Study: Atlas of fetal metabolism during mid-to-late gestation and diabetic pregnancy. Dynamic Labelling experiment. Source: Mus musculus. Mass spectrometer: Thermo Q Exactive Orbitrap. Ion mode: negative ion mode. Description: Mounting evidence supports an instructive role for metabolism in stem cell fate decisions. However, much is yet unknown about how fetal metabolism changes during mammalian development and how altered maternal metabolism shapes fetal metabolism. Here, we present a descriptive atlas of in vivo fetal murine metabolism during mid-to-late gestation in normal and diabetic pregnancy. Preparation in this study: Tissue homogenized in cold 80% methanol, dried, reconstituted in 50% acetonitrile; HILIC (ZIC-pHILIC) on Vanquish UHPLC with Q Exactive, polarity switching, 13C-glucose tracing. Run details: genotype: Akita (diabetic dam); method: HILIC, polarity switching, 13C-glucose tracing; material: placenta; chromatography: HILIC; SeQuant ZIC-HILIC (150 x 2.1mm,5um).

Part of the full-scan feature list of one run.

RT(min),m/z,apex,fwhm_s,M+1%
7.13,219.002,1.1e5,21,-
7.13,167.010,1.0e5,18,-
7.13,556.197,1.0e5,12,-
7.13,300.084,9.9e4,15,-
7.13,436.156,9.0e4,15,-
7.13,397.114,8.2e4,18,-
7.13,207.002,8.0e4,18,-
7.13,543.160,7.3e4,21,-
7.13,346.125,6.9e4,12,-
7.13,95.012,6.6e4,34,-
7.13,419.096,6.4e4,15,-
7.13,418.101,6.1e4,12,-
7.13,141.015,5.4e4,34,-
7.13,82.028,5.3e4,37,-
7.13,151.015,3.6e4,12,-
7.13,173.044,3.6e4,53,-
7.13,386.129,3.1e4,18,-
7.13,625.157,2.7e4,18,-
7.13,311.097,2.4e4,27,-
7.18,324.056,1.7e5,15,-
7.18,457.167,1.5e5,15,22
7.18,143.033,1.4e5,37,-
7.18,304.114,1.3e5,12,-
7.18,341.148,1.2e5,15,-
7.18,322.058,1.0e5,12,-
7.18,212.064,1.0e5,15,-
7.18,359.149,9.4e4,12,-
7.18,224.064,9.4e4,15,-
7.18,80.964,7.9e4,72,-
7.18,96.998,7.3e4,15,-
7.18,141.011,6.9e4,12,-
7.18,126.016,6.8e4,15,-
7.18,126.013,6.3e4,15,-
7.18,261.063,6.1e4,12,-
7.18,442.166,5.9e4,12,-
7.18,192.035,5.0e4,15,-
7.18,336.059,3.7e4,22,-
7.18,152.979,2.5e4,37,-
7.23,190.988,1.3e5,15,-
7.23,471.149,1.0e5,12,-
